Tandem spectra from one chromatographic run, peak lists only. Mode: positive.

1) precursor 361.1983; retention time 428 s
| m/z | rel. int. |
|---|---|
| 296.093 | 999 |
| 167.048 | 464 |
| 195.084 | 464 |
| 278.088 | 348 |
| 361.202 | 348 |
| 70.069 | 232 |
| 116.071 | 232 |
| 123.059 | 232 |
| 134.068 | 232 |
| 136.068 | 232 |
| 152.034 | 232 |
| 166.066 | 232 |
| 237.090 | 232 |
| 251.066 | 232 |
| 279.069 | 232 |
| 300.978 | 232 |
| 315.136 | 232 |
| 129.107 | 116 |
| 130.053 | 116 |
| 132.905 | 116 |
| 139.996 | 116 |
| 144.056 | 116 |

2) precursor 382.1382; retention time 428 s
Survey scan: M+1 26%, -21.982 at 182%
| m/z | rel. int. |
|---|---|
| 267.102 | 999 |
| 182.086 | 663 |
| 154.088 | 498 |
| 70.065 | 332 |
| 123.061 | 332 |
| 136.062 | 332 |
| 142.093 | 332 |
| 170.047 | 332 |
| 232.156 | 332 |
| 336.116 | 332 |
| 49.947 | 166 |
| 105.921 | 166 |
| 109.878 | 166 |
| 115.111 | 166 |
| 124.057 | 166 |
| 125.068 | 166 |
| 138.023 | 166 |
| 146.018 | 166 |
| 150.010 | 166 |
| 152.039 | 166 |
| 157.990 | 166 |
| 168.048 | 166 |

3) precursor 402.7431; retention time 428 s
| m/z | rel. int. |
|---|---|
| 84.082 | 999 |
| 97.034 | 999 |
| 123.065 | 999 |
| 129.106 | 999 |
| 248.057 | 999 |
| 296.107 | 999 |
| 56.988 | 500 |
| 69.027 | 500 |
| 130.098 | 500 |
| 136.060 | 500 |
| 146.822 | 500 |
| 148.070 | 500 |
| 168.068 | 500 |
| 173.131 | 500 |
| 178.077 | 500 |
| 182.092 | 500 |
| 184.043 | 500 |
| 186.918 | 500 |
| 204.138 | 500 |
| 206.111 | 500 |
| 225.924 | 500 |
| 229.121 | 500 |

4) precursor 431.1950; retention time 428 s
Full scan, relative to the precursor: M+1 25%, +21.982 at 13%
| m/z | rel. int. |
|---|---|
| 70.065 | 999 |
| 155.087 | 799 |
| 259.103 | 600 |
| 284.139 | 600 |
| 181.096 | 399 |
| 181.844 | 399 |
| 187.081 | 399 |
| 205.089 | 399 |
| 213.091 | 399 |
| 250.025 | 399 |
| 334.133 | 399 |
| 386.190 | 399 |
| 414.221 | 399 |
| 141.108 | 200 |
| 145.060 | 200 |
| 148.068 | 200 |
| 149.139 | 200 |
| 159.076 | 200 |
| 169.097 | 200 |
| 172.043 | 200 |
| 174.110 | 200 |
| 174.892 | 200 |

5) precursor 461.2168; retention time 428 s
| m/z | rel. int. |
|---|---|
| 461.217 | 999 |
| 304.171 | 445 |
| 175.126 | 334 |
| 218.157 | 334 |
| 152.060 | 223 |
| 158.064 | 223 |
| 244.109 | 223 |
| 360.156 | 223 |
| 52.903 | 111 |
| 126.886 | 111 |
| 141.054 | 111 |
| 155.087 | 111 |
| 156.084 | 111 |
| 171.121 | 111 |
| 188.838 | 111 |
| 193.107 | 111 |
| 195.884 | 111 |
| 199.135 | 111 |
| 207.131 | 111 |
| 213.105 | 111 |
| 226.129 | 111 |
| 231.057 | 111 |

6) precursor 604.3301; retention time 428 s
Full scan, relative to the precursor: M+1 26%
| m/z | rel. int. |
|---|---|
| 604.329 | 999 |
| 342.987 | 52 |
| 461.226 | 52 |
| 542.114 | 52 |
| 585.820 | 52 |
| 41.944 | 26 |
| 54.066 | 26 |
| 54.914 | 26 |
| 70.065 | 26 |
| 110.066 | 26 |
| 136.005 | 26 |
| 140.078 | 26 |
| 199.078 | 26 |
| 203.835 | 26 |
| 216.149 | 26 |
| 245.067 | 26 |
| 285.050 | 26 |
| 287.156 | 26 |
| 304.183 | 26 |
| 315.134 | 26 |
| 321.651 | 26 |
| 373.191 | 26 |

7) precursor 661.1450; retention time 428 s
| m/z | rel. int. |
|---|---|
| 123.061 | 999 |
| 604.322 | 414 |
| 136.070 | 325 |
| 247.100 | 260 |
| 415.057 | 260 |
| 348.089 | 195 |
| 521.082 | 195 |
| 250.105 | 130 |
| 343.148 | 130 |
| 412.051 | 130 |
| 425.058 | 130 |
| 428.053 | 130 |
| 539.091 | 130 |
| 44.938 | 65 |
| 138.994 | 65 |
| 173.049 | 65 |
| 175.089 | 65 |
| 191.068 | 65 |
| 215.150 | 65 |
| 228.105 | 65 |
| 229.996 | 65 |
| 231.790 | 65 |

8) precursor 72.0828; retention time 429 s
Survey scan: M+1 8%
| m/z | rel. int. |
|---|---|
| 42.034 | 999 |
| 57.063 | 500 |
| 40.954 | 428 |
| 44.017 | 428 |
| 56.052 | 428 |
| 59.778 | 428 |
| 60.458 | 428 |
| 60.736 | 428 |
| 60.913 | 428 |
| 62.854 | 428 |
| 63.382 | 428 |
| 63.729 | 428 |
| 65.122 | 428 |
| 65.251 | 428 |
| 65.392 | 428 |
| 65.987 | 428 |
| 66.739 | 428 |
| 68.191 | 428 |
| 68.801 | 428 |
| 69.097 | 428 |
| 69.248 | 428 |

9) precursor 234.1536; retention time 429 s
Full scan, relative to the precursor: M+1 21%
| m/z | rel. int. |
|---|---|
| 84.084 | 999 |
| 123.061 | 850 |
| 111.045 | 398 |
| 155.077 | 310 |
| 151.866 | 273 |
| 80.050 | 164 |
| 83.051 | 164 |
| 110.073 | 164 |
| 173.095 | 164 |
| 45.037 | 109 |
| 72.087 | 109 |
| 87.043 | 109 |
| 101.060 | 109 |
| 106.030 | 109 |
| 137.067 | 109 |
| 207.878 | 109 |
| 41.039 | 55 |
| 55.020 | 55 |
| 56.049 | 55 |
| 62.930 | 55 |
| 67.055 | 55 |
| 82.062 | 55 |

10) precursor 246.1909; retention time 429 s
| m/z | rel. int. |
|---|---|
| 84.082 | 999 |
| 130.093 | 504 |
| 246.191 | 231 |
| 60.082 | 139 |
| 56.053 | 92 |
| 69.070 | 92 |
| 85.030 | 92 |
| 86.097 | 92 |
| 102.093 | 92 |
| 112.077 | 92 |
| 136.065 | 92 |
| 158.098 | 92 |
| 173.083 | 92 |
| 187.110 | 92 |
| 211.151 | 92 |
| 217.119 | 92 |
| 59.048 | 46 |
| 67.060 | 46 |
| 70.071 | 46 |
| 72.051 | 46 |
| 83.905 | 46 |
| 87.024 | 46 |

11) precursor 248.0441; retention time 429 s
| m/z | rel. int. |
|---|---|
| 72.083 | 999 |
| 44.050 | 65 |
| 70.067 | 65 |
| 94.068 | 65 |
| 97.031 | 65 |
| 136.067 | 65 |
| 137.069 | 65 |
| 57.060 | 48 |
| 84.084 | 48 |
| 98.990 | 48 |
| 108.049 | 48 |
| 42.038 | 32 |
| 130.093 | 32 |
| 148.065 | 32 |

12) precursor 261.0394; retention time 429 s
| m/z | rel. int. |
|---|---|
| 84.082 | 999 |
| 98.983 | 999 |
| 72.082 | 666 |
| 72.945 | 666 |
| 86.064 | 666 |
| 97.031 | 666 |
| 110.980 | 666 |
| 129.106 | 666 |
| 141.113 | 666 |
| 158.034 | 666 |
| 171.979 | 666 |
| 173.995 | 666 |
| 62.004 | 333 |
| 70.068 | 333 |
| 71.958 | 333 |
| 76.045 | 333 |
| 81.036 | 333 |
| 85.031 | 333 |
| 87.059 | 333 |
| 93.058 | 333 |
| 109.032 | 333 |
| 112.986 | 333 |

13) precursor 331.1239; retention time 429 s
| m/z | rel. int. |
|---|---|
| 98.989 | 999 |
| 70.067 | 695 |
| 123.059 | 695 |
| 136.060 | 556 |
| 286.068 | 417 |
| 74.064 | 278 |
| 84.046 | 278 |
| 147.117 | 278 |
| 157.098 | 278 |
| 167.089 | 278 |
| 226.079 | 278 |
| 244.168 | 278 |
| 247.113 | 278 |
| 69.070 | 139 |
| 72.935 | 139 |
| 106.031 | 139 |
| 112.090 | 139 |
| 124.036 | 139 |
| 128.037 | 139 |
| 129.109 | 139 |
| 137.070 | 139 |
| 139.009 | 139 |

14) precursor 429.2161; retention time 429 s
| m/z | rel. int. |
|---|---|
| 332.160 | 999 |
| 70.068 | 666 |
| 181.963 | 666 |
| 213.138 | 666 |
| 43.918 | 333 |
| 47.938 | 333 |
| 56.048 | 333 |
| 84.078 | 333 |
| 98.986 | 333 |
| 117.041 | 333 |
| 122.081 | 333 |
| 123.062 | 333 |
| 136.073 | 333 |
| 137.069 | 333 |
| 156.079 | 333 |
| 175.128 | 333 |
| 199.987 | 333 |
| 227.117 | 333 |
| 235.101 | 333 |
| 239.222 | 333 |
| 281.167 | 333 |
| 296.141 | 333 |

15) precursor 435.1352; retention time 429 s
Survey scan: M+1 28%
| m/z | rel. int. |
|---|---|
| 162.027 | 999 |
| 179.053 | 841 |
| 394.034 | 601 |
| 308.125 | 451 |
| 76.024 | 301 |
| 110.888 | 301 |
| 126.060 | 301 |
| 168.070 | 301 |
| 233.069 | 301 |
| 240.153 | 301 |
| 284.066 | 301 |
| 391.183 | 301 |
| 44.923 | 150 |
| 92.001 | 150 |
| 130.051 | 150 |
| 134.048 | 150 |
| 163.048 | 150 |
| 183.980 | 150 |
| 193.134 | 150 |
| 194.149 | 150 |
| 203.119 | 150 |
| 204.100 | 150 |

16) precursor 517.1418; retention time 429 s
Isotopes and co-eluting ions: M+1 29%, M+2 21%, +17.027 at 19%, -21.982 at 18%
| m/z | rel. int. |
|---|---|
| 348.091 | 999 |
| 136.069 | 597 |
| 170.067 | 256 |
| 72.082 | 74 |
| 233.071 | 74 |
| 370.083 | 74 |
| 102.056 | 37 |
| 138.182 | 37 |
| 150.065 | 37 |
| 157.129 | 37 |
| 168.885 | 37 |
| 179.023 | 37 |
| 206.024 | 37 |
| 219.278 | 37 |
| 258.071 | 37 |
| 290.069 | 37 |
| 302.898 | 37 |
| 314.191 | 37 |
| 324.053 | 37 |
| 338.817 | 37 |
| 350.205 | 37 |
| 356.113 | 37 |

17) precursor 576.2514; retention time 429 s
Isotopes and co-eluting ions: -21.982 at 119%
| m/z | rel. int. |
|---|---|
| 576.247 | 999 |
| 332.178 | 646 |
| 348.094 | 180 |
| 269.120 | 120 |
| 346.033 | 120 |
| 42.906 | 60 |
| 60.046 | 60 |
| 131.114 | 60 |
| 136.065 | 60 |
| 154.035 | 60 |
| 175.080 | 60 |
| 179.076 | 60 |
| 187.837 | 60 |
| 203.063 | 60 |
| 221.791 | 60 |
| 282.125 | 60 |
| 307.807 | 60 |
| 324.663 | 60 |
| 331.042 | 60 |
| 332.814 | 60 |
| 347.758 | 60 |
| 351.261 | 60 |

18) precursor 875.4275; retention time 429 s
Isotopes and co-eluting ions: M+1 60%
| m/z | rel. int. |
|---|---|
| 875.420 | 999 |
| 576.267 | 123 |
| 576.409 | 123 |
| 91.894 | 62 |
| 206.131 | 62 |
| 211.752 | 62 |
| 235.198 | 62 |
| 292.164 | 62 |
| 340.729 | 62 |
| 356.291 | 62 |
| 428.853 | 62 |
| 438.429 | 62 |
| 442.129 | 62 |
| 458.303 | 62 |
| 469.058 | 62 |
| 470.048 | 62 |
| 474.406 | 62 |
| 480.538 | 62 |
| 510.730 | 62 |
| 542.075 | 62 |
| 586.218 | 62 |
| 586.684 | 62 |

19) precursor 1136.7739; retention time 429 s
| m/z | rel. int. |
|---|---|
| 272.177 | 999 |
| 488.268 | 749 |
| 568.346 | 749 |
| 470.225 | 500 |
| 497.306 | 500 |
| 498.287 | 500 |
| 499.304 | 500 |
| 875.266 | 500 |
| 875.457 | 500 |
| 1119.600 | 500 |
| 1134.339 | 500 |
| 1134.637 | 500 |
| 1136.777 | 500 |
| 75.946 | 250 |
| 81.116 | 250 |
| 196.839 | 250 |
| 254.985 | 250 |
| 299.710 | 250 |
| 353.170 | 250 |
| 383.257 | 250 |
| 433.493 | 250 |
| 487.141 | 250 |

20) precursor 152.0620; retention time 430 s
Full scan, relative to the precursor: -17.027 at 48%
| m/z | rel. int. |
|---|---|
| 107.080 | 999 |
| 106.071 | 256 |
| 41.903 | 128 |
| 42.963 | 128 |
| 62.998 | 128 |
| 77.043 | 128 |
| 91.045 | 128 |
| 96.861 | 128 |
| 105.033 | 128 |
| 124.076 | 128 |
| 134.073 | 128 |
| 135.034 | 128 |
| 144.813 | 128 |
| 40.909 | 110 |
| 43.967 | 110 |
| 45.920 | 110 |
| 47.954 | 110 |
| 51.939 | 110 |
| 58.067 | 110 |
| 66.044 | 110 |
| 67.003 | 110 |
| 67.997 | 110 |

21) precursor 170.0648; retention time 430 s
| m/z | rel. int. |
|---|---|
| 72.083 | 999 |
| 124.092 | 205 |
| 83.063 | 122 |
| 96.071 | 99 |
| 70.067 | 97 |
| 44.049 | 77 |
| 97.078 | 41 |
| 109.080 | 36 |
| 42.035 | 35 |
| 57.058 | 34 |
| 81.046 | 32 |
| 56.051 | 29 |
| 95.063 | 21 |

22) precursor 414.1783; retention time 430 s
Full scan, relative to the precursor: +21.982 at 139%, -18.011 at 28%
| m/z | rel. int. |
|---|---|
| 72.083 | 999 |
| 96.071 | 151 |
| 106.051 | 139 |
| 124.093 | 139 |
| 83.063 | 83 |
| 110.073 | 83 |
| 68.050 | 55 |
| 70.067 | 55 |
| 85.031 | 55 |
| 97.078 | 55 |
| 109.080 | 55 |
| 145.050 | 55 |
| 186.085 | 55 |
| 192.046 | 55 |
| 246.109 | 55 |
| 264.120 | 55 |
| 282.131 | 55 |
| 343.223 | 55 |
| 56.049 | 28 |
| 84.054 | 28 |
| 99.049 | 28 |
| 107.056 | 28 |

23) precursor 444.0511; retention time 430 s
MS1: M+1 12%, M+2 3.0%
| m/z | rel. int. |
|---|---|
| 152.062 | 999 |
| 97.031 | 62 |

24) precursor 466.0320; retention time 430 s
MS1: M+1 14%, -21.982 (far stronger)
| m/z | rel. int. |
|---|---|
| 152.062 | 999 |
| 200.938 | 553 |
| 174.043 | 426 |
| 296.964 | 250 |
| 217.001 | 165 |
| 70.065 | 83 |
| 97.035 | 83 |
| 127.059 | 83 |
| 204.090 | 83 |
| 112.052 | 41 |
| 113.030 | 41 |
| 139.063 | 41 |
| 179.055 | 41 |
| 195.014 | 41 |
| 198.986 | 41 |
| 199.111 | 41 |
| 201.171 | 41 |
| 205.099 | 41 |
| 223.142 | 41 |
| 235.013 | 41 |
| 245.109 | 41 |
| 255.052 | 41 |

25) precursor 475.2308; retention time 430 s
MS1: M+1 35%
| m/z | rel. int. |
|---|---|
| 475.235 | 999 |
| 259.103 | 506 |
| 70.067 | 297 |
| 374.166 | 294 |
| 304.173 | 250 |
| 244.137 | 200 |
| 175.130 | 150 |
| 227.117 | 150 |
| 102.060 | 100 |
| 130.104 | 100 |
| 171.124 | 100 |
| 199.111 | 100 |
| 287.144 | 100 |
| 439.197 | 100 |
| 457.211 | 100 |
| 74.064 | 50 |
| 140.060 | 50 |
| 148.066 | 50 |
| 157.097 | 50 |
| 172.061 | 50 |
| 177.041 | 50 |
| 181.101 | 50 |

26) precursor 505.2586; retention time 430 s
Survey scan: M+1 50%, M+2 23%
| m/z | rel. int. |
|---|---|
| 475.226 | 999 |
| 64.920 | 500 |
| 136.067 | 500 |
| 488.246 | 500 |
| 156.019 | 250 |
| 158.103 | 250 |
| 164.058 | 250 |
| 165.149 | 250 |
| 185.049 | 250 |
| 186.952 | 250 |
| 192.986 | 250 |
| 212.935 | 250 |
| 218.830 | 250 |
| 245.127 | 250 |
| 249.769 | 250 |
| 256.132 | 250 |
| 265.971 | 250 |
| 278.965 | 250 |
| 282.814 | 250 |
| 282.989 | 250 |
| 286.151 | 250 |
| 288.328 | 250 |

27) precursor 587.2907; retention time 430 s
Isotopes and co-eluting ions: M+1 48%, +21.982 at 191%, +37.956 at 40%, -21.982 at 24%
| m/z | rel. int. |
|---|---|
| 316.170 | 999 |
| 587.297 | 337 |
| 458.089 | 254 |
| 169.099 | 170 |
| 219.103 | 170 |
| 325.068 | 170 |
| 445.214 | 170 |
| 145.146 | 85 |
| 154.858 | 85 |
| 176.916 | 85 |
| 180.098 | 85 |
| 201.045 | 85 |
| 215.855 | 85 |
| 233.279 | 85 |
| 237.954 | 85 |
| 247.745 | 85 |
| 253.065 | 85 |
| 255.815 | 85 |
| 261.727 | 85 |
| 263.136 | 85 |
| 272.093 | 85 |
| 278.083 | 85 |

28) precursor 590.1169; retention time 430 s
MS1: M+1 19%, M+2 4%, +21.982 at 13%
| m/z | rel. int. |
|---|---|
| 152.062 | 999 |
| 444.046 | 479 |
| 461.084 | 74 |
| 572.131 | 70 |
| 97.030 | 29 |

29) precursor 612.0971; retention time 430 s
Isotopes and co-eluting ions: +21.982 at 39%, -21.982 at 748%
| m/z | rel. int. |
|---|---|
| 466.037 | 999 |
| 444.049 | 987 |
| 152.060 | 956 |
| 174.049 | 674 |
| 314.979 | 498 |
| 421.106 | 498 |
| 296.966 | 399 |
| 356.084 | 399 |
| 558.983 | 299 |
| 590.151 | 299 |
| 72.082 | 199 |
| 200.940 | 199 |
| 214.163 | 199 |
| 222.092 | 199 |
| 223.077 | 199 |
| 357.087 | 199 |
| 529.900 | 199 |
| 537.129 | 199 |
| 537.510 | 199 |
| 572.131 | 199 |
| 590.322 | 199 |
| 173.108 | 100 |

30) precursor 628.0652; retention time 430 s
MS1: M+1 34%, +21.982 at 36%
| m/z | rel. int. |
|---|---|
| 481.996 | 999 |
| 500.004 | 209 |
| 612.304 | 209 |
| 168.073 | 140 |
| 320.998 | 140 |
| 368.039 | 140 |
| 466.031 | 140 |
| 493.102 | 140 |
| 610.070 | 140 |
| 126.063 | 70 |
| 129.170 | 70 |
| 144.874 | 70 |
| 152.051 | 70 |
| 156.093 | 70 |
| 162.971 | 70 |
| 171.944 | 70 |
| 190.020 | 70 |
| 193.963 | 70 |
| 200.144 | 70 |
| 206.890 | 70 |
| 208.210 | 70 |
| 209.103 | 70 |

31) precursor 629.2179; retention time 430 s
| m/z | rel. int. |
|---|---|
| 629.220 | 999 |
| 312.944 | 134 |
| 464.046 | 134 |
| 482.006 | 134 |
| 483.012 | 134 |
| 70.089 | 67 |
| 107.868 | 67 |
| 122.967 | 67 |
| 153.133 | 67 |
| 190.026 | 67 |
| 219.042 | 67 |
| 223.084 | 67 |
| 227.219 | 67 |
| 229.091 | 67 |
| 241.145 | 67 |
| 268.180 | 67 |
| 269.090 | 67 |
| 285.104 | 67 |
| 288.715 | 67 |
| 291.974 | 67 |
| 292.832 | 67 |
| 294.108 | 67 |

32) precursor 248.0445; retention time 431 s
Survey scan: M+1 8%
| m/z | rel. int. |
|---|---|
| 72.084 | 999 |
| 98.986 | 105 |
| 136.068 | 84 |
| 137.064 | 63 |
| 70.069 | 42 |
| 97.030 | 42 |
| 150.062 | 42 |
| 42.038 | 21 |
| 56.065 | 21 |
| 70.905 | 21 |
| 76.025 | 21 |
| 84.088 | 21 |
| 88.041 | 21 |
| 99.958 | 21 |
| 108.043 | 21 |
| 115.045 | 21 |
| 120.022 | 21 |
| 130.091 | 21 |
| 133.061 | 21 |
| 153.081 | 21 |
| 168.053 | 21 |
| 172.848 | 21 |

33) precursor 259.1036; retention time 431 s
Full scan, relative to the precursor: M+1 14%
| m/z | rel. int. |
|---|---|
| 105.112 | 999 |
| 84.044 | 599 |
| 104.111 | 489 |
| 125.006 | 489 |
| 72.083 | 293 |
| 98.977 | 293 |
| 87.104 | 196 |
| 126.006 | 196 |
| 166.066 | 196 |
| 184.079 | 196 |
| 185.089 | 196 |
| 43.019 | 98 |
| 44.049 | 98 |
| 47.010 | 98 |
| 48.043 | 98 |
| 53.905 | 98 |
| 60.082 | 98 |
| 61.087 | 98 |
| 69.962 | 98 |
| 78.985 | 98 |
| 81.091 | 98 |
| 86.101 | 98 |

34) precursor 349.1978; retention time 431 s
| m/z | rel. int. |
|---|---|
| 137.069 | 999 |
| 136.068 | 908 |
| 262.155 | 184 |
| 349.198 | 106 |
| 70.065 | 92 |
| 97.034 | 92 |
| 147.084 | 74 |
| 171.078 | 74 |
| 227.123 | 74 |
| 244.151 | 74 |
| 98.030 | 55 |
| 142.041 | 55 |
| 170.030 | 55 |
| 203.107 | 55 |
| 60.044 | 37 |
| 102.059 | 37 |
| 113.076 | 37 |
| 123.059 | 37 |
| 126.061 | 37 |
| 130.058 | 37 |
| 138.072 | 37 |
| 150.055 | 37 |

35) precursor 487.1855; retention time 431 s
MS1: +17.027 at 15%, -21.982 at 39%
| m/z | rel. int. |
|---|---|
| 136.065 | 999 |
| 92.094 | 666 |
| 123.059 | 666 |
| 129.109 | 666 |
| 137.067 | 666 |
| 189.975 | 666 |
| 243.098 | 666 |
| 267.077 | 666 |
| 326.188 | 666 |
| 334.210 | 666 |
| 349.196 | 666 |
| 358.137 | 666 |
| 371.249 | 666 |
| 386.029 | 666 |
| 416.255 | 666 |
| 451.074 | 666 |
| 470.251 | 666 |
| 135.841 | 333 |
| 141.151 | 333 |
| 142.032 | 333 |
| 143.039 | 333 |
| 147.072 | 333 |

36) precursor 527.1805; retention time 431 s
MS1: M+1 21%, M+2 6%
| m/z | rel. int. |
|---|---|
| 527.176 | 999 |
| 230.124 | 86 |
| 84.048 | 64 |
| 212.114 | 64 |
| 305.005 | 64 |
| 487.287 | 64 |
| 213.089 | 43 |
| 347.108 | 43 |
| 416.243 | 43 |
| 467.169 | 43 |
| 525.602 | 43 |
| 74.064 | 21 |
| 115.864 | 21 |
| 122.060 | 21 |
| 127.056 | 21 |
| 184.951 | 21 |
| 229.136 | 21 |
| 231.830 | 21 |
| 243.104 | 21 |
| 245.076 | 21 |
| 247.091 | 21 |
| 266.133 | 21 |

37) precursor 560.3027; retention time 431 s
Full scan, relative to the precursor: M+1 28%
| m/z | rel. int. |
|---|---|
| 560.303 | 999 |
| 399.209 | 28 |
| 527.179 | 28 |
| 542.290 | 28 |
| 356.211 | 17 |
| 530.297 | 17 |
| 70.070 | 11 |
| 136.067 | 11 |
| 157.113 | 11 |
| 221.171 | 11 |
| 230.124 | 11 |
| 348.086 | 11 |
| 368.180 | 11 |
| 543.253 | 11 |
| 414.190 | 6 |
| 416.229 | 6 |
| 428.067 | 6 |
| 431.085 | 6 |
| 436.236 | 6 |
| 437.443 | 6 |
| 448.782 | 6 |
| 449.866 | 6 |

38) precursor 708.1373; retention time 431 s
| m/z | rel. int. |
|---|---|
| 560.303 | 999 |
| 428.050 | 464 |
| 524.083 | 426 |
| 542.087 | 214 |
| 136.065 | 161 |
| 568.044 | 161 |
| 586.075 | 161 |
| 232.094 | 107 |
| 444.114 | 107 |
| 580.363 | 107 |
| 608.870 | 107 |
| 663.484 | 107 |
| 97.016 | 54 |
| 122.084 | 54 |
| 144.120 | 54 |
| 159.115 | 54 |
| 175.126 | 54 |
| 188.122 | 54 |
| 200.231 | 54 |
| 222.867 | 54 |
| 250.093 | 54 |
| 336.962 | 54 |

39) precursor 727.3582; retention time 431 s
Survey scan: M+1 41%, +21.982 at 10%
| m/z | rel. int. |
|---|---|
| 727.353 | 999 |
| 426.217 | 252 |
| 197.133 | 54 |
| 302.137 | 54 |
| 542.084 | 54 |
| 708.578 | 54 |
| 102.924 | 27 |
| 105.040 | 27 |
| 119.998 | 27 |
| 128.000 | 27 |
| 165.203 | 27 |
| 217.203 | 27 |
| 223.084 | 27 |
| 287.856 | 27 |
| 297.160 | 27 |
| 298.135 | 27 |
| 314.979 | 27 |
| 328.826 | 27 |
| 337.258 | 27 |
| 364.970 | 27 |
| 386.958 | 27 |
| 398.216 | 27 |

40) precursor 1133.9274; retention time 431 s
| m/z | rel. int. |
|---|---|
| 272.172 | 999 |
| 1131.490 | 852 |
| 568.329 | 545 |
| 1131.636 | 492 |
| 497.296 | 475 |
| 1131.353 | 468 |
| 488.252 | 429 |
| 470.248 | 334 |
| 1131.773 | 262 |
| 1131.929 | 226 |
| 569.341 | 188 |
| 226.125 | 113 |
| 273.181 | 113 |
| 498.287 | 113 |
| 699.397 | 113 |
| 86.096 | 90 |
| 297.172 | 90 |
| 371.160 | 90 |
| 471.258 | 90 |
| 70.069 | 68 |
| 389.184 | 68 |
| 489.274 | 68 |

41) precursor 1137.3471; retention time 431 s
| m/z | rel. int. |
|---|---|
| 1137.340 | 999 |
| 1134.200 | 437 |
| 1134.342 | 287 |
| 272.172 | 231 |
| 568.332 | 197 |
| 1134.484 | 136 |
| 488.252 | 108 |
| 569.334 | 101 |
| 470.258 | 81 |
| 497.302 | 81 |
| 1134.621 | 81 |
| 1134.910 | 81 |
| 371.171 | 61 |
| 1131.343 | 61 |
| 1131.509 | 61 |
| 1131.636 | 61 |
| 1134.082 | 61 |
| 1134.754 | 61 |
| 1135.066 | 61 |
| 226.123 | 40 |
| 273.174 | 40 |
| 425.251 | 40 |

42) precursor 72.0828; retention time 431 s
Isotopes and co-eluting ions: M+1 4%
| m/z | rel. int. |
|---|---|
| 57.063 | 999 |
| 42.039 | 666 |
| 56.051 | 666 |
| 72.081 | 666 |
| 41.515 | 333 |
| 46.329 | 333 |
| 53.110 | 333 |
| 54.571 | 333 |
| 69.955 | 333 |
| 41.030 | 285 |
| 44.054 | 285 |
| 46.018 | 285 |
| 49.986 | 285 |
| 50.956 | 285 |
| 52.963 | 285 |
| 53.405 | 285 |
| 55.574 | 285 |
| 55.745 | 285 |
| 57.690 | 285 |
| 58.359 | 285 |
| 58.527 | 285 |
| 59.612 | 285 |

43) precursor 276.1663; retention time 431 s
| m/z | rel. int. |
|---|---|
| 84.082 | 999 |
| 129.106 | 619 |
| 130.090 | 488 |
| 102.059 | 158 |
| 85.086 | 147 |
| 147.117 | 147 |
| 157.103 | 118 |
| 258.158 | 88 |
| 56.049 | 59 |
| 101.113 | 59 |
| 156.070 | 59 |
| 195.120 | 59 |
| 223.124 | 59 |
| 234.199 | 59 |
| 240.138 | 59 |
| 44.050 | 29 |
| 86.080 | 29 |
| 97.034 | 29 |
| 98.041 | 29 |
| 110.060 | 29 |
| 111.096 | 29 |
| 120.001 | 29 |

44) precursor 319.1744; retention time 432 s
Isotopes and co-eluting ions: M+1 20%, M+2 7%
| m/z | rel. int. |
|---|---|
| 126.060 | 999 |
| 206.028 | 559 |
| 84.083 | 517 |
| 168.070 | 389 |
| 130.091 | 305 |
| 129.109 | 268 |
| 147.117 | 211 |
| 204.142 | 171 |
| 150.063 | 145 |
| 248.040 | 145 |
| 70.067 | 87 |
| 81.035 | 87 |
| 98.061 | 87 |
| 108.050 | 87 |
| 109.030 | 87 |
| 127.051 | 87 |
| 138.061 | 87 |
| 169.101 | 87 |
| 186.135 | 87 |
| 60.046 | 58 |
| 88.041 | 58 |
| 101.107 | 58 |

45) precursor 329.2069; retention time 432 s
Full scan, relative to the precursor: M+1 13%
| m/z | rel. int. |
|---|---|
| 70.067 | 999 |
| 127.092 | 617 |
| 175.124 | 595 |
| 329.208 | 588 |
| 98.987 | 491 |
| 116.074 | 306 |
| 312.174 | 201 |
| 112.089 | 160 |
| 215.117 | 160 |
| 255.155 | 160 |
| 60.058 | 120 |
| 114.105 | 120 |
| 155.087 | 120 |
| 158.107 | 120 |
| 197.108 | 120 |
| 100.051 | 80 |
| 115.087 | 80 |
| 126.060 | 80 |
| 130.106 | 80 |
| 152.083 | 80 |
| 168.064 | 80 |
| 172.108 | 80 |

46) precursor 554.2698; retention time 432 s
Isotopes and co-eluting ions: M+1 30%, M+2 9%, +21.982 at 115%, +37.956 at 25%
| m/z | rel. int. |
|---|---|
| 310.188 | 999 |
| 213.130 | 347 |
| 70.067 | 115 |
| 329.208 | 115 |
| 98.984 | 76 |
| 116.082 | 76 |
| 142.036 | 76 |
| 239.853 | 76 |
| 245.089 | 76 |
| 324.123 | 76 |
| 327.365 | 76 |
| 342.144 | 76 |
| 425.211 | 76 |
| 428.065 | 76 |
| 439.197 | 76 |
| 127.091 | 38 |
| 136.065 | 38 |
| 147.096 | 38 |
| 148.852 | 38 |
| 158.988 | 38 |
| 175.126 | 38 |
| 186.875 | 38 |

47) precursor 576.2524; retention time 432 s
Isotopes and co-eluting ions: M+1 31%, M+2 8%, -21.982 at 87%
| m/z | rel. int. |
|---|---|
| 332.170 | 999 |
| 576.250 | 814 |
| 310.188 | 276 |
| 558.229 | 121 |
| 213.132 | 81 |
| 326.917 | 81 |
| 426.061 | 81 |
| 554.341 | 81 |
| 129.101 | 40 |
| 136.065 | 40 |
| 137.069 | 40 |
| 159.178 | 40 |
| 168.050 | 40 |
| 171.101 | 40 |
| 180.012 | 40 |
| 201.257 | 40 |
| 206.054 | 40 |
| 214.098 | 40 |
| 228.160 | 40 |
| 234.154 | 40 |
| 235.123 | 40 |
| 245.061 | 40 |

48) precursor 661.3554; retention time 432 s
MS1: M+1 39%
| m/z | rel. int. |
|---|---|
| 661.347 | 999 |
| 576.253 | 104 |
| 348.078 | 63 |
| 415.054 | 63 |
| 539.104 | 63 |
| 123.061 | 42 |
| 247.102 | 42 |
| 425.060 | 42 |
| 617.305 | 42 |
| 70.062 | 21 |
| 70.999 | 21 |
| 86.062 | 21 |
| 118.090 | 21 |
| 136.060 | 21 |
| 163.938 | 21 |
| 189.031 | 21 |
| 216.837 | 21 |
| 219.082 | 21 |
| 235.120 | 21 |
| 242.215 | 21 |
| 259.076 | 21 |
| 262.116 | 21 |

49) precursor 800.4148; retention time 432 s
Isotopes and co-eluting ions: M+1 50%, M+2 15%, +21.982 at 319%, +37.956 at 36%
| m/z | rel. int. |
|---|---|
| 661.344 | 999 |
| 485.266 | 832 |
| 316.172 | 334 |
| 348.083 | 334 |
| 415.043 | 334 |
| 123.061 | 167 |
| 144.818 | 167 |
| 169.992 | 167 |
| 176.042 | 167 |
| 177.887 | 167 |
| 219.209 | 167 |
| 238.206 | 167 |
| 267.153 | 167 |
| 270.753 | 167 |
| 343.179 | 167 |
| 362.659 | 167 |
| 371.797 | 167 |
| 387.210 | 167 |
| 393.766 | 167 |
| 414.196 | 167 |
| 425.052 | 167 |
| 457.271 | 167 |

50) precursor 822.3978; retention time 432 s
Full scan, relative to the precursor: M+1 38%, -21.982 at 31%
| m/z | rel. int. |
|---|---|
| 822.400 | 999 |
| 800.426 | 31 |
| 159.879 | 20 |
| 256.805 | 20 |
| 819.879 | 20 |
| 70.071 | 10 |
| 91.967 | 10 |
| 155.919 | 10 |
| 231.146 | 10 |
| 232.143 | 10 |
| 247.292 | 10 |
| 260.794 | 10 |
| 300.835 | 10 |
| 316.165 | 10 |
| 327.723 | 10 |
| 347.308 | 10 |
| 381.655 | 10 |
| 387.058 | 10 |
| 414.216 | 10 |
| 477.438 | 10 |
| 485.273 | 10 |
| 525.180 | 10 |

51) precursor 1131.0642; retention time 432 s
| m/z | rel. int. |
|---|---|
| 568.339 | 999 |
| 272.174 | 858 |
| 497.287 | 794 |
| 488.255 | 630 |
| 470.249 | 616 |
| 569.335 | 400 |
| 822.400 | 295 |
| 498.290 | 212 |
| 1131.065 | 160 |
| 489.259 | 153 |
| 389.189 | 136 |
| 226.129 | 132 |
| 273.170 | 128 |
| 699.379 | 127 |
| 371.171 | 111 |
| 1128.778 | 111 |
| 297.168 | 88 |
| 471.237 | 88 |
| 700.398 | 88 |
| 812.487 | 88 |
| 86.101 | 66 |
| 270.124 | 66 |

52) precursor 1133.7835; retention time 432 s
| m/z | rel. int. |
|---|---|
| 272.167 | 999 |
| 1131.334 | 927 |
| 568.329 | 766 |
| 1131.632 | 754 |
| 497.287 | 726 |
| 1131.490 | 690 |
| 470.243 | 572 |
| 488.258 | 531 |
| 1131.769 | 305 |
| 569.335 | 257 |
| 699.390 | 239 |
| 498.293 | 221 |
| 471.252 | 160 |
| 1131.230 | 156 |
| 371.174 | 152 |
| 226.131 | 141 |
| 273.177 | 134 |
| 927.483 | 133 |
| 489.265 | 128 |
| 86.099 | 126 |
| 389.178 | 104 |
| 812.479 | 104 |

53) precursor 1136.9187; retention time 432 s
| m/z | rel. int. |
|---|---|
| 1134.636 | 999 |
| 272.163 | 976 |
| 568.339 | 840 |
| 488.249 | 644 |
| 497.302 | 636 |
| 470.240 | 488 |
| 1134.343 | 453 |
| 1134.769 | 331 |
| 1136.914 | 329 |
| 569.331 | 264 |
| 1131.339 | 264 |
| 1131.486 | 264 |
| 1131.651 | 264 |
| 1131.783 | 264 |
| 1134.068 | 264 |
| 1134.187 | 264 |
| 1134.490 | 264 |
| 498.293 | 198 |
| 699.390 | 198 |
| 1131.197 | 198 |
| 1134.916 | 198 |
| 96.859 | 132 |

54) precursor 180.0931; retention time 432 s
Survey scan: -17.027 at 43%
| m/z | rel. int. |
|---|---|
| 56.965 | 999 |
| 45.040 | 333 |
| 57.071 | 333 |
| 69.035 | 333 |
| 70.068 | 333 |
| 75.004 | 333 |
| 84.083 | 333 |
| 85.030 | 333 |
| 89.037 | 333 |
| 95.064 | 333 |
| 120.069 | 333 |
| 136.023 | 333 |
| 137.105 | 333 |
| 163.059 | 333 |
| 165.079 | 333 |
| 177.891 | 333 |
| 41.043 | 285 |
| 86.108 | 285 |
| 124.936 | 285 |
| 129.901 | 285 |
| 132.043 | 285 |
| 134.069 | 285 |

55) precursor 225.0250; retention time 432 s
| m/z | rel. int. |
|---|---|
| 90.018 | 999 |
| 96.081 | 729 |
| 136.029 | 355 |
| 70.067 | 132 |
| 56.050 | 106 |
| 82.068 | 79 |
| 82.999 | 79 |
| 88.026 | 79 |
| 98.987 | 79 |
| 139.125 | 79 |
| 44.052 | 53 |
| 80.975 | 53 |
| 89.025 | 53 |
| 97.032 | 53 |
| 124.026 | 53 |
| 165.079 | 53 |
| 50.025 | 26 |
| 53.058 | 26 |
| 80.052 | 26 |
| 84.046 | 26 |
| 98.097 | 26 |
| 101.014 | 26 |

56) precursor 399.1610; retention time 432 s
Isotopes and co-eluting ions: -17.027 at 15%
| m/z | rel. int. |
|---|---|
| 250.102 | 999 |
| 136.067 | 499 |
| 102.056 | 347 |
| 97.035 | 200 |
| 72.082 | 160 |
| 298.111 | 160 |
| 100.084 | 80 |
| 56.051 | 40 |
| 61.014 | 40 |
| 70.071 | 40 |
| 74.025 | 40 |
| 84.046 | 40 |
| 100.865 | 40 |
| 129.055 | 40 |
| 145.045 | 40 |
| 163.048 | 40 |
| 167.037 | 40 |
| 174.064 | 40 |
| 175.031 | 40 |
| 177.976 | 40 |
| 187.027 | 40 |
| 213.104 | 40 |

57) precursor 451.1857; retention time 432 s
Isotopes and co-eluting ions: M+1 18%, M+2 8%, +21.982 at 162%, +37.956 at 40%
| m/z | rel. int. |
|---|---|
| 126.055 | 999 |
| 204.096 | 430 |
| 248.099 | 430 |
| 230.081 | 344 |
| 231.072 | 344 |
| 84.047 | 258 |
| 136.065 | 258 |
| 167.088 | 258 |
| 168.068 | 258 |
| 186.083 | 258 |
| 189.058 | 172 |
| 213.060 | 172 |
| 214.046 | 172 |
| 250.107 | 172 |
| 62.999 | 86 |
| 72.082 | 86 |
| 87.060 | 86 |
| 88.045 | 86 |
| 97.017 | 86 |
| 101.067 | 86 |
| 133.061 | 86 |
| 138.064 | 86 |

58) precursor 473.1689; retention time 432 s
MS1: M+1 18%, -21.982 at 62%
| m/z | rel. int. |
|---|---|
| 473.173 | 999 |
| 358.134 | 309 |
| 253.056 | 204 |
| 123.058 | 160 |
| 243.102 | 160 |
| 353.117 | 160 |
| 126.064 | 64 |
| 143.041 | 64 |
| 194.098 | 64 |
| 222.144 | 64 |
| 226.083 | 64 |
| 238.093 | 64 |
| 312.135 | 64 |
| 455.167 | 64 |
| 456.148 | 64 |
| 129.109 | 32 |
| 133.067 | 32 |
| 137.011 | 32 |
| 166.007 | 32 |
| 171.139 | 32 |
| 184.083 | 32 |
| 188.068 | 32 |

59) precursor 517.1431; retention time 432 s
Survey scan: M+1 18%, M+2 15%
| m/z | rel. int. |
|---|---|
| 348.083 | 999 |
| 136.065 | 658 |
| 170.065 | 287 |
| 473.173 | 160 |
| 276.168 | 54 |
| 72.085 | 27 |
| 129.104 | 27 |
| 183.001 | 27 |
| 216.072 | 27 |
| 224.943 | 27 |
| 227.153 | 27 |
| 229.091 | 27 |
| 231.739 | 27 |
| 244.078 | 27 |
| 247.799 | 27 |
| 270.129 | 27 |
| 274.200 | 27 |
| 287.037 | 27 |
| 296.165 | 27 |
| 296.933 | 27 |
| 314.186 | 27 |
| 344.065 | 27 |

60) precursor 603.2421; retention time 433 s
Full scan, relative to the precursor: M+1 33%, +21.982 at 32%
| m/z | rel. int. |
|---|---|
| 327.128 | 999 |
| 603.241 | 363 |
| 147.081 | 171 |
| 291.130 | 171 |
| 348.083 | 171 |
| 359.223 | 171 |
| 374.172 | 171 |
| 97.031 | 114 |
| 136.065 | 114 |
| 181.092 | 114 |
| 225.101 | 114 |
| 345.140 | 114 |
| 375.184 | 114 |
| 456.313 | 114 |
| 585.262 | 114 |
| 204.098 | 57 |
| 231.072 | 57 |
| 232.998 | 57 |
| 240.138 | 57 |
| 241.084 | 57 |
| 244.170 | 57 |
| 258.156 | 57 |

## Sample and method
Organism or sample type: Homo sapiens
Instrument: ABI Sciex 6600 TripleTOF
Study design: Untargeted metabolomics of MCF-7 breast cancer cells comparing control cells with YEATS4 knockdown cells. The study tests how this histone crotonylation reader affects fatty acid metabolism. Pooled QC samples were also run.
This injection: strain: MCF-7; material: breast cancer cells; genotype: wild type; treatment: Wild-type; sample source: MCF-7 cell
Data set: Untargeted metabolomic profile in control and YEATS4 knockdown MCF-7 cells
